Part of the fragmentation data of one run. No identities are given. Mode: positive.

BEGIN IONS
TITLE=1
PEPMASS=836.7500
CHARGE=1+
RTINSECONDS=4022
565.504 999
563.499 929
564.506 803
537.495 775
551.497 756
550.493 707
651.526 697
536.477 581
819.760 577
562.494 534
579.511 402
577.529 376
578.536 351
591.527 324
549.512 298
590.527 202
535.488 188
576.522 168
778.644 163
561.495 119
777.627 98
183.994 80
836.741 77
538.464 58
548.496 53
575.496 51
589.539 47
539.511 45
END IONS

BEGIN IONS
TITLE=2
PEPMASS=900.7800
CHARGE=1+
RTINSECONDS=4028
883.809 999
579.576 180
578.555 167
601.591 144
627.565 141
626.540 95
577.549 85
600.554 72
865.824 63
551.520 63
550.593 62
629.631 54
553.599 47
645.528 46
603.581 46
628.564 44
END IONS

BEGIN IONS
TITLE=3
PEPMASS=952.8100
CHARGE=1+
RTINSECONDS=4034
935.805 999
653.566 368
652.573 285
604.582 201
605.579 193
603.566 81
651.555 73
917.821 45
END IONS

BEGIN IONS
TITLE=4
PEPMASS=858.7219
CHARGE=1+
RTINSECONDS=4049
184.003 999
575.524 927
576.500 842
604.562 567
603.549 563
840.841 259
839.788 234
501.534 88
602.614 76
601.549 73
282.961 70
841.830 65
339.293 54
529.521 51
573.465 48
577.596 48
502.491 48
574.490 47
599.559 45
184.943 41
END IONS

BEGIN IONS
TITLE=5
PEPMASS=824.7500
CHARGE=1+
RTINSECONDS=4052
524.515 999
550.525 937
579.526 919
551.507 886
578.549 881
525.488 784
523.533 374
549.538 308
807.755 265
577.569 244
806.773 76
552.501 74
553.529 54
580.211 49
END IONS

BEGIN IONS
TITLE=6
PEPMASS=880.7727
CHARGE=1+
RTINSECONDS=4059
184.072 999
598.483 561
576.503 429
575.498 211
604.529 197
597.477 194
626.517 165
625.511 87
602.511 73
624.497 68
121.100 53
578.522 49
265.250 47
603.526 46
END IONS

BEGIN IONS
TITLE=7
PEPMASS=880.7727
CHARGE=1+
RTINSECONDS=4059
535.521 999
598.522 652
597.499 598
863.787 523
626.552 326
623.519 285
625.548 258
609.527 161
599.530 155
624.547 134
600.526 102
821.688 86
621.536 64
576.620 59
575.564 51
311.194 48
627.591 45
END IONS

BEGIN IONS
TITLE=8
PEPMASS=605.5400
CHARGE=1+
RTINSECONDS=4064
265.220 999
267.252 369
266.233 323
247.198 223
531.555 212
321.346 193
341.313 115
135.080 81
323.291 77
248.181 75
322.287 70
151.095 68
165.112 65
249.193 64
587.647 63
149.075 60
340.368 59
137.046 54
549.615 47
530.547 45
163.123 43
293.267 42
END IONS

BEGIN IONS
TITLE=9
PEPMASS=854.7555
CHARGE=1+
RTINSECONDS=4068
509.516 999
597.533 616
571.505 499
599.548 400
837.807 359
572.510 265
598.524 230
600.539 209
609.560 133
625.564 81
573.517 76
601.541 53
626.555 44
311.241 43
595.506 43
577.564 43
549.527 42
END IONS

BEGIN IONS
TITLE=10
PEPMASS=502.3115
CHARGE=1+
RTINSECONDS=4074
485.379 999
361.256 213
415.301 140
484.404 104
END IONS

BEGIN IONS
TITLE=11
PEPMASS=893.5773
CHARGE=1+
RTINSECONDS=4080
519.577 999
501.572 713
611.535 355
625.675 159
339.963 95
876.041 77
636.678 74
762.628 58
876.811 53
518.921 51
639.658 49
808.639 42
END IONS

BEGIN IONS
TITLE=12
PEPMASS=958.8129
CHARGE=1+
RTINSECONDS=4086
958.816 999
941.827 480
676.570 224
611.609 213
675.652 97
626.603 96
625.536 50
613.614 50
701.683 35
699.645 31
674.681 26
677.549 24
603.596 22
629.577 21
650.469 19
704.589 19
END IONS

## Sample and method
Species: Homo sapiens
Acquired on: LTQ Orbitrap Velos
Preparation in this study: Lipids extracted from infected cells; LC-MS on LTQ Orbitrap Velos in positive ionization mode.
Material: cells
Method: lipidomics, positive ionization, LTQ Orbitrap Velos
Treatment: icSARS-CoV delta ORF6 mutant infection
Strain: 2B4
Dose: MOI 5
Time: 48 h post-infection
Project: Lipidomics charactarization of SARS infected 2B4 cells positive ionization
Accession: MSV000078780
